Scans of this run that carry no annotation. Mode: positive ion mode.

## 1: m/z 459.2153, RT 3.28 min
intense, > 20 %:
436.211; 425.222; 436.715; 233.069; 251.080; 277.096
moderate, 5–20 %:
425.727; 207.053; 414.199; 428.225

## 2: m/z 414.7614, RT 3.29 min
intense, > 20 %:
133.086; 89.059; 177.111; 221.138
moderate, 5–20 %:
166.088; 239.151; 327.200; 188.102; 210.115; 265.167

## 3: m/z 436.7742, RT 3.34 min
intense, > 20 %:
133.121; 89.084; 177.159; 221.198
moderate, 5–20 %:
166.132; 283.249; 210.170; 199.177; 134.122; 327.287

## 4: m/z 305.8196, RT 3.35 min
intense, > 20 %:
259.061; 241.042; 264.063; 282.082; 260.064; 223.024
moderate, 5–20 %:
261.101; 232.026; 263.081; 284.119

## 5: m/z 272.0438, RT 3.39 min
intense, > 20 %:
169.050; 261.026; 243.015; 151.039
moderate, 5–20 %:
225.014; 262.032; 169.085; 206.995; 243.122; 170.049

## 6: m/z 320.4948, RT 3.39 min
intense, > 20 %:
155.097; 89.060; 221.151; 133.080; 174.078; 301.121; 300.075; 107.066; 158.996; 193.067

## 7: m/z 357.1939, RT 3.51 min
intense, > 20 %:
89.059; 133.086; 177.113
moderate, 5–20 %:
134.091; 283.180; 124.079; 90.063; 233.071; 265.159; 239.150

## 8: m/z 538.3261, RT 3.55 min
intense, > 20 %:
133.086; 177.112; 89.060
moderate, 5–20 %:
221.138; 199.123; 265.163; 134.088; 283.173; 243.151; 131.070

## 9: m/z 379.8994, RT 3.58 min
intense, > 20 %:
133.086; 177.111; 89.061; 134.088
moderate, 5–20 %:
283.178; 124.083; 175.096; 87.046; 293.158; 265.162

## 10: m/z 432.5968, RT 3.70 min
intense, > 20 %:
133.087; 89.059; 177.112; 283.175
moderate, 5–20 %:
155.100; 175.098; 221.137; 146.094; 327.205; 124.081

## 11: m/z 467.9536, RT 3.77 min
intense, > 20 %:
133.084; 177.115; 221.143; 89.058
moderate, 5–20 %:
102.068; 117.090; 195.120; 144.079; 131.072; 239.149

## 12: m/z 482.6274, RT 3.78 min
intense, > 20 %:
133.086; 177.113; 89.059
moderate, 5–20 %:
124.080; 221.133; 283.171; 155.102; 164.101; 199.126; 186.116

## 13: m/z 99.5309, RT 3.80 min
intense, > 20 %:
80.991; 87.003; 88.087; 97.038

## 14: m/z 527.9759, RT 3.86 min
intense, > 20 %:
133.084; 155.095; 199.131; 168.108; 527.983; 525.948; 293.184; 89.060; 327.237; 220.072

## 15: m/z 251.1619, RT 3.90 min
intense, > 20 %:
251.162; 234.949
moderate, 5–20 %:
203.923; 198.932; 232.929; 239.937; 179.102; 216.932

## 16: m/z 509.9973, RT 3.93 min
intense, > 20 %:
507.495; 133.088; 155.105; 507.322; 508.325; 396.187; 473.223; 385.142; 442.054; 221.131

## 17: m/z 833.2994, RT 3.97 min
intense, > 20 %:
833.300; 831.288
moderate, 5–20 %:
175.039; 593.205; 453.150; 400.080; 106.074; 234.088; 117.068; 199.110

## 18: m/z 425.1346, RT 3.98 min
intense, > 20 %:
271.134; 407.879; 389.112; 241.016; 416.129; 151.112; 423.250; 338.216; 329.886; 383.834

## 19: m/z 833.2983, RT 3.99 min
intense, > 20 %:
176.042; 818.333; 91.056; 464.157; 761.746; 831.289; 176.072; 215.107; 614.568; 655.156

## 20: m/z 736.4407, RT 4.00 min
intense, > 20 %:
133.085; 327.195; 351.246; 734.736; 363.228; 651.215; 243.119; 168.102; 367.091; 734.266

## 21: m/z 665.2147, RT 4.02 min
intense, > 20 %:
665.215; 440.141; 442.156; 502.007; 556.759; 179.130; 161.079; 189.052; 243.112
moderate, 5–20 %:
502.382

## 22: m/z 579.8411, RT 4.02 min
intense, > 20 %:
133.085; 177.113; 89.060; 221.143; 577.340; 283.175
moderate, 5–20 %:
545.773; 281.048; 415.260; 476.257

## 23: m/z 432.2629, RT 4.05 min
intense, > 20 %:
147.100; 432.262; 271.860; 196.063; 364.197; 413.115; 215.099; 231.135; 186.979; 414.247

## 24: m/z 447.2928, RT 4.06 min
intense, > 20 %:
447.294
moderate, 5–20 %:
217.121; 445.244; 413.219
faint, ≤ 5 %:
416.733; 287.152; 421.964; 83.049; 104.077; 393.231

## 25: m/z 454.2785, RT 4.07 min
intense, > 20 %:
103.075; 103.108; 283.881; 366.983; 146.093; 209.050; 158.120; 311.920; 408.119; 304.344

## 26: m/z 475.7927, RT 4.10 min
intense, > 20 %:
103.074; 147.107; 475.796; 464.039; 269.926; 231.081; 195.111; 117.095; 233.066; 362.772

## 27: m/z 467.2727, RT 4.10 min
intense, > 20 %:
103.075; 177.115; 465.255; 454.745; 321.123; 441.251; 147.100; 233.111; 372.870; 447.486

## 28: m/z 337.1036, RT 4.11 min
intense, > 20 %:
337.108
moderate, 5–20 %:
147.097; 155.077; 183.115; 100.084; 327.875; 150.074; 295.219; 266.851; 303.122

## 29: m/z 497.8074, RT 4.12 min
intense, > 20 %:
103.077; 117.092; 147.094; 261.101; 416.411; 177.125; 277.110; 173.097; 279.180; 472.461

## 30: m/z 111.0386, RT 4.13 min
intense, > 20 %:
99.014; 87.007; 88.024; 109.026; 90.946
moderate, 5–20 %:
97.027; 79.942

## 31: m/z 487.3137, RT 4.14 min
intense, > 20 %:
485.272; 189.042; 103.074; 177.114; 391.346; 453.231; 133.060; 133.090; 307.156; 147.102

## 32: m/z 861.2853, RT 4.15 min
intense, > 20 %:
861.280; 859.277; 86.097; 838.792; 760.764; 853.847; 277.080; 368.079; 586.172; 817.655

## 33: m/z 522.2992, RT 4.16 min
intense, > 20 %:
522.305
moderate, 5–20 %:
498.496; 89.059; 397.348; 147.098; 511.157; 519.824; 283.168; 520.322; 117.089

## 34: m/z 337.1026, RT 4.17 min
intense, > 20 %:
337.098; 335.216
moderate, 5–20 %:
299.949; 335.254; 223.054; 207.209; 281.115; 242.159; 178.122; 250.187

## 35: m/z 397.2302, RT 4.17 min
intense, > 20 %:
397.229; 395.275
moderate, 5–20 %:
395.231; 301.908; 237.108; 117.091; 211.073; 363.192; 133.088; 199.089

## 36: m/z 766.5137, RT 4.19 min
intense, > 20 %:
766.512; 764.275; 243.117; 749.171; 277.052; 697.157; 223.153
moderate, 5–20 %:
571.681; 558.774; 597.046

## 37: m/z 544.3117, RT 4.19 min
intense, > 20 %:
544.316; 133.084
moderate, 5–20 %:
541.298; 168.110; 173.109; 520.262; 224.129; 534.610; 455.764; 316.214

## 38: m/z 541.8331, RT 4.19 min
intense, > 20 %:
103.077; 133.088; 104.079; 147.101; 362.187; 516.958; 193.118; 166.094; 193.084; 167.093

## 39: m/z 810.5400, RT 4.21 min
intense, > 20 %:
810.540; 133.085
moderate, 5–20 %:
416.199; 685.206; 680.155; 307.111; 137.060; 205.054; 103.077; 807.356

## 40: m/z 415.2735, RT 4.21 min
intense, > 20 %:
133.082; 117.092; 87.042; 104.081; 103.043; 103.074; 89.058; 118.092; 267.184; 189.054

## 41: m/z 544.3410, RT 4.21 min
intense, > 20 %:
103.076; 481.273; 131.072; 144.078; 410.168; 469.108; 241.949; 541.805; 540.261; 526.799

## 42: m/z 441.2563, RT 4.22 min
intense, > 20 %:
441.254; 103.074
moderate, 5–20 %:
104.078; 147.098; 421.232; 206.149; 180.107; 288.889; 117.089; 309.223

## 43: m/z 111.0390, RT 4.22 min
intense, > 20 %:
88.025; 97.028; 79.018; 91.025; 74.976
moderate, 5–20 %:
97.931; 79.094
faint, ≤ 5 %:
91.089

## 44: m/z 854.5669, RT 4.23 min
intense, > 20 %:
854.567; 177.114
moderate, 5–20 %:
333.135; 287.000; 702.220; 520.108; 594.229; 306.163; 219.116; 103.075

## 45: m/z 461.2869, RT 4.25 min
intense, > 20 %:
103.075; 147.101
moderate, 5–20 %:
117.097; 89.060; 160.088; 461.283; 162.109; 177.114; 191.134; 133.084

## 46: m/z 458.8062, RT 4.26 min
intense, > 20 %:
103.075; 209.136; 133.092; 147.102; 109.065; 117.092; 161.120; 398.851; 166.066; 438.324

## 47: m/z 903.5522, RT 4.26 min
intense, > 20 %:
903.548
moderate, 5–20 %:
178.117; 900.374; 838.638; 617.284; 301.060; 409.069; 427.166; 232.074; 492.981

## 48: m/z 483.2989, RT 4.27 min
intense, > 20 %:
103.074; 117.089; 147.101; 133.085; 363.196; 177.116; 235.156
moderate, 5–20 %:
209.123; 481.272; 464.877

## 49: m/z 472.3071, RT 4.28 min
intense, > 20 %:
103.075; 147.100; 177.111; 133.086; 117.092; 470.279
moderate, 5–20 %:
301.093; 263.074; 323.202; 224.149

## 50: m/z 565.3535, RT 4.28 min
intense, > 20 %:
565.354
moderate, 5–20 %:
557.250; 247.023; 462.812; 354.224; 133.087; 563.356; 563.399
faint, ≤ 5 %:
180.078; 468.812

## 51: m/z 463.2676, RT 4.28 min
intense, > 20 %:
463.269; 117.091; 434.916; 460.774; 311.216; 389.449; 133.065; 442.244; 461.196; 329.716

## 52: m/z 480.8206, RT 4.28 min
intense, > 20 %:
217.133; 148.104; 133.085; 117.088; 147.105; 103.097; 289.846; 295.202; 173.099; 279.097

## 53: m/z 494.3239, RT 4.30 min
intense, > 20 %:
147.101; 103.075; 133.085; 89.058; 492.794; 177.109; 209.134; 161.118; 492.278; 475.845

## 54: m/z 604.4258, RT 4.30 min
intense, > 20 %:
604.427; 103.075; 177.108
moderate, 5–20 %:
556.290; 283.173; 309.040; 329.887; 395.971; 339.096; 133.085

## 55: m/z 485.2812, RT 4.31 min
intense, > 20 %:
485.284; 274.902; 89.058; 161.117; 483.222; 103.074
moderate, 5–20 %:
256.034; 389.865; 461.923; 439.999

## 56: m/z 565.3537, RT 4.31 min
intense, > 20 %:
565.354
moderate, 5–20 %:
177.112; 562.337; 525.283; 404.257; 290.175; 347.177; 298.922; 297.135; 529.309

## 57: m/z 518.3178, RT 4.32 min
intense, > 20 %:
103.075; 147.103; 177.111; 89.059; 133.087; 161.116; 104.081; 117.091; 209.133; 148.104

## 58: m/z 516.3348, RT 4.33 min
intense, > 20 %:
103.076; 147.105; 191.129; 117.091
moderate, 5–20 %:
514.301; 133.088; 330.964; 507.503; 513.001; 235.157

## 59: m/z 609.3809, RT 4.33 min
intense, > 20 %:
609.382
moderate, 5–20 %:
133.083; 601.411; 597.089; 356.790; 446.832; 291.158; 243.149; 163.114; 178.037

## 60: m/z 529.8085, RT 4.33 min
intense, > 20 %:
529.812; 133.084; 147.102; 103.076
moderate, 5–20 %:
104.076; 527.338; 89.060; 221.146; 177.118; 324.751

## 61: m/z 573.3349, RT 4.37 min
intense, > 20 %:
573.333; 103.075; 133.090
moderate, 5–20 %:
571.346; 117.091; 177.112; 87.045; 147.100; 89.058; 235.158

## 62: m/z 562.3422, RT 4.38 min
intense, > 20 %:
103.076; 117.091; 147.100; 196.115; 325.037; 291.161; 256.160; 260.167; 559.332; 453.255

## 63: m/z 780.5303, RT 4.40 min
intense, > 20 %:
780.532
moderate, 5–20 %:
103.076; 613.200; 147.100; 465.070; 201.004; 430.323; 177.123; 551.709; 665.228

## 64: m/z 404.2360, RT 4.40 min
intense, > 20 %:
404.237; 103.075; 402.230; 386.886
moderate, 5–20 %:
345.185; 133.087; 364.206; 401.737; 117.087; 339.041

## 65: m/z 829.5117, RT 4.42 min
intense, > 20 %:
829.512
faint, ≤ 5 %:
825.549; 825.969; 104.078; 826.561; 492.254; 464.962; 210.084; 424.760; 249.019

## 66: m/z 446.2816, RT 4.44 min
intense, > 20 %:
103.076; 117.091; 177.114; 161.118; 147.100; 191.127; 133.087; 268.166; 89.060; 202.114

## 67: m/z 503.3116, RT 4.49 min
intense, > 20 %:
103.075; 117.090; 147.101; 177.114; 133.087; 503.309
moderate, 5–20 %:
162.107; 253.164; 224.128; 87.080

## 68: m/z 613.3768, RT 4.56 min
intense, > 20 %:
103.075; 147.101; 133.087; 117.091; 148.106; 161.116; 191.126; 177.112; 89.061; 235.151

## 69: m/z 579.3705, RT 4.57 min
intense, > 20 %:
579.369
moderate, 5–20 %:
103.077
faint, ≤ 5 %:
577.865; 577.336; 133.085; 342.211; 147.101; 161.111; 577.160; 249.170

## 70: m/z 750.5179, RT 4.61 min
intense, > 20 %:
750.521
moderate, 5–20 %:
117.093; 103.075; 205.142
faint, ≤ 5 %:
287.707; 413.102; 109.106; 303.122; 207.123; 101.055

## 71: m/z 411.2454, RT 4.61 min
intense, > 20 %:
411.247; 103.076
moderate, 5–20 %:
380.178; 370.900; 147.100; 133.090; 205.154; 277.101; 104.074; 409.231

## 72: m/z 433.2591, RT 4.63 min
intense, > 20 %:
433.260
moderate, 5–20 %:
103.075; 430.753; 147.105; 187.112; 117.092; 161.117; 253.155; 209.129; 90.065

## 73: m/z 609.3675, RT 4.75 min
intense, > 20 %:
609.362
moderate, 5–20 %:
606.889; 607.379; 133.083; 177.112; 147.101; 103.075; 606.367; 161.120; 175.133

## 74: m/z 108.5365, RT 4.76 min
intense, > 20 %:
97.028; 98.013; 105.016; 90.948
moderate, 5–20 %:
101.088; 76.999

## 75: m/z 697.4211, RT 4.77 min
intense, > 20 %:
697.412; 147.102; 694.936; 695.436
moderate, 5–20 %:
133.085; 177.116; 103.074; 161.133; 257.166; 315.826

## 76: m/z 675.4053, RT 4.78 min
intense, > 20 %:
675.402; 133.087; 103.075; 177.113
moderate, 5–20 %:
117.091; 147.100; 89.062; 673.415; 275.197; 495.080

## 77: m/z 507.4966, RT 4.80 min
intense, > 20 %:
505.285; 89.061; 498.993; 505.314; 103.080; 451.491; 498.490; 239.808; 317.211; 471.802

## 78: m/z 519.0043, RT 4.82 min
intense, > 20 %:
147.101; 498.489; 507.497; 516.623; 103.078; 247.943; 238.149; 223.154; 133.096; 117.087

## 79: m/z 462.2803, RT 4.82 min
intense, > 20 %:
462.280; 459.766
moderate, 5–20 %:
103.076; 117.093; 147.099; 459.274; 161.113; 216.135; 133.085; 158.098

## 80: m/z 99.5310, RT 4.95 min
intense, > 20 %:
88.024; 79.017
moderate, 5–20 %:
87.103; 81.010

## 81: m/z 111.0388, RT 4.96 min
intense, > 20 %:
87.004; 97.028; 88.026; 88.006; 107.010; 99.015
moderate, 5–20 %:
74.934; 82.025

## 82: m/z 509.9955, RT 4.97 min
intense, > 20 %:
507.504; 133.087; 165.101; 498.510; 507.999; 392.240; 479.512; 463.251; 504.212; 507.231

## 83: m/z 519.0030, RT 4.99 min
intense, > 20 %:
507.498; 133.086; 498.496; 511.013; 207.054; 283.979
moderate, 5–20 %:
221.141; 490.804; 115.079; 327.223

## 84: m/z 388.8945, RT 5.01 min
intense, > 20 %:
388.893; 355.102; 308.899; 100.075; 242.128; 358.871; 370.880; 350.879; 254.886; 365.031

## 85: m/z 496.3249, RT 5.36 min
intense, > 20 %:
117.091; 103.075; 147.103; 131.106; 191.123; 161.119; 205.142; 177.113; 133.084; 231.137

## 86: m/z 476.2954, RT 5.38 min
intense, > 20 %:
476.294; 103.075
moderate, 5–20 %:
117.089; 147.102; 177.110; 473.791; 161.117; 133.087; 89.058; 403.229

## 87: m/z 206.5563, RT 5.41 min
intense, > 20 %:
105.033; 195.047; 197.009
moderate, 5–20 %:
204.053; 179.001; 170.959; 198.015; 167.973; 160.987
faint, ≤ 5 %:
196.983

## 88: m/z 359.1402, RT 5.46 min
intense, > 20 %:
341.130; 359.138; 255.233; 156.934
moderate, 5–20 %:
208.967; 320.920; 343.119; 219.017; 142.071; 239.136

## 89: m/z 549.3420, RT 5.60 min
intense, > 20 %:
549.346
moderate, 5–20 %:
117.091; 103.077; 546.842; 177.116; 547.345; 526.987; 337.229; 89.063; 161.115

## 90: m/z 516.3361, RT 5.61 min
intense, > 20 %:
507.498; 133.083; 175.132; 103.076; 514.289; 161.114; 89.061; 508.013; 221.147; 189.093

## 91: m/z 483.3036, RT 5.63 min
intense, > 20 %:
483.300; 133.086
moderate, 5–20 %:
103.075; 481.290; 117.093; 481.326; 480.297; 449.821; 480.795; 191.126

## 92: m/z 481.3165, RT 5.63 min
intense, > 20 %:
103.074; 117.090; 479.286; 133.084; 147.102; 205.144; 131.105; 260.159; 161.118
moderate, 5–20 %:
211.108

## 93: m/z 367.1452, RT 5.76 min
intense, > 20 %:
367.147; 287.193; 305.200; 243.166; 261.172; 259.151; 225.149
moderate, 5–20 %:
223.142; 288.191; 307.208

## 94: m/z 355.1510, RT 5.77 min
intense, > 20 %:
355.153
moderate, 5–20 %:
330.924
faint, ≤ 5 %:
163.091; 351.314; 95.100; 296.178; 239.155; 273.878; 145.099; 319.216

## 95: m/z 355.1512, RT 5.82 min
intense, > 20 %:
355.153
moderate, 5–20 %:
227.947; 272.897; 271.244; 321.290; 263.308; 141.123; 231.054; 114.058; 167.104

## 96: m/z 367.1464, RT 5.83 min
intense, > 20 %:
261.176; 259.148; 287.192; 243.159; 212.958; 152.115; 241.143; 135.079; 365.359; 365.140

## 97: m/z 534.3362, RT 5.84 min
intense, > 20 %:
534.340
moderate, 5–20 %:
531.827; 117.091; 147.102; 103.078; 161.118; 133.089; 274.182; 195.123; 437.837

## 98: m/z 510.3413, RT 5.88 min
intense, > 20 %:
117.091; 103.075; 131.107; 147.103; 507.514; 205.146; 498.484; 133.084; 337.277; 171.114

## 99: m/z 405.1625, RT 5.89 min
intense, > 20 %:
405.159; 387.151; 98.062; 327.886; 248.110; 386.424; 344.871; 403.160; 389.252; 222.967

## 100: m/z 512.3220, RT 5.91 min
intense, > 20 %:
512.326; 117.088; 313.194
moderate, 5–20 %:
189.120; 498.504; 510.291; 507.509; 103.073; 89.059; 459.231

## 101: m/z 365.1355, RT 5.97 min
intense, > 20 %:
345.267; 211.203; 135.067; 235.137; 241.090; 117.055; 107.083; 350.199; 277.136; 229.217

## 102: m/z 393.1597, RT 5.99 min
intense, > 20 %:
377.198; 277.178; 257.148; 297.246; 243.168; 349.225; 331.228; 261.179; 387.206; 272.152

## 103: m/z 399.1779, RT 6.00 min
intense, > 20 %:
399.179
moderate, 5–20 %:
142.938; 296.293; 397.290; 319.224; 266.952; 397.189; 134.012
faint, ≤ 5 %:
257.065; 296.343

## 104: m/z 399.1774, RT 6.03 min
intense, > 20 %:
399.180; 397.297; 296.290
moderate, 5–20 %:
310.906; 379.825; 188.000; 344.818; 383.292; 382.869; 319.102

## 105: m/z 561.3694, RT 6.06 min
intense, > 20 %:
117.090; 161.118; 89.060; 239.148; 310.311; 285.210; 201.127; 446.970; 249.159; 133.087

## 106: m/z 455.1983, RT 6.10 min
intense, > 20 %:
437.192; 455.199; 375.241; 438.191
moderate, 5–20 %:
261.176; 287.184; 357.234; 373.208; 331.214; 279.180

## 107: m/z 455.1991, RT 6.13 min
intense, > 20 %:
455.199; 437.184; 438.194; 375.238; 357.232; 441.164; 376.255; 435.145; 299.266; 261.177

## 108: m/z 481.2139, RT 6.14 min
intense, > 20 %:
481.215
moderate, 5–20 %:
419.266; 401.258; 375.239; 243.162; 287.189; 420.273
faint, ≤ 5 %:
331.217; 241.146; 259.158

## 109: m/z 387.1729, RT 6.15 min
intense, > 20 %:
369.161; 387.172
moderate, 5–20 %:
190.954; 370.159; 208.967; 172.941; 351.154; 132.101; 371.158; 333.141

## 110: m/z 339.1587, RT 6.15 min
intense, > 20 %:
339.158
moderate, 5–20 %:
142.940; 296.288
faint, ≤ 5 %:
109.022; 174.873; 246.226; 141.016; 201.177; 337.120; 160.961

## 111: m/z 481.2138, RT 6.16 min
intense, > 20 %:
481.213
moderate, 5–20 %:
375.243; 419.269; 287.190; 225.152; 401.262; 331.216; 259.162; 279.183; 243.162

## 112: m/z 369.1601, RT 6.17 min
intense, > 20 %:
369.162; 190.954; 172.943
moderate, 5–20 %:
367.246; 289.199; 352.328; 101.058; 95.022; 136.933; 351.157

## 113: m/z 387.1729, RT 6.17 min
intense, > 20 %:
369.162; 387.170
moderate, 5–20 %:
190.950; 370.169; 351.150; 371.165; 137.946; 334.147; 363.334; 142.968

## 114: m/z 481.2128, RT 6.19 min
intense, > 20 %:
481.215
moderate, 5–20 %:
419.273; 401.259; 243.162; 287.192; 279.189
faint, ≤ 5 %:
375.235; 479.674; 102.068; 331.219

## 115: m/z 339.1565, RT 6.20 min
intense, > 20 %:
142.941; 337.104; 296.298; 337.201; 260.916; 331.397; 337.235; 235.082; 171.034; 270.922

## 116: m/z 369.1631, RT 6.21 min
intense, > 20 %:
369.161; 190.953; 172.938; 351.155; 352.187; 327.191; 203.912; 249.060; 253.183; 356.130

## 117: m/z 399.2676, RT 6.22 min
intense, > 20 %:
399.268
moderate, 5–20 %:
191.144; 194.126; 365.161; 223.088; 319.911; 116.049; 340.802; 276.861; 341.317

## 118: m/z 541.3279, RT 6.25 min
intense, > 20 %:
309.281; 507.504; 442.484; 538.566; 486.766; 302.871; 350.854; 133.085; 389.372; 479.319

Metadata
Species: Homo sapiens
Mass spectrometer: maXis
Preparation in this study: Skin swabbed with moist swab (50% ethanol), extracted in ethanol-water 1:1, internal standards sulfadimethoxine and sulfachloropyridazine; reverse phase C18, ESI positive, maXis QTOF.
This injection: material: facial skin swab; clinical group: healthy; method: C18 reverse phase, ESI positive, maXis; extract: ethanol-water 1:1
Project: Shiseido skin samples
Keywords: skin, beauty products
Accession: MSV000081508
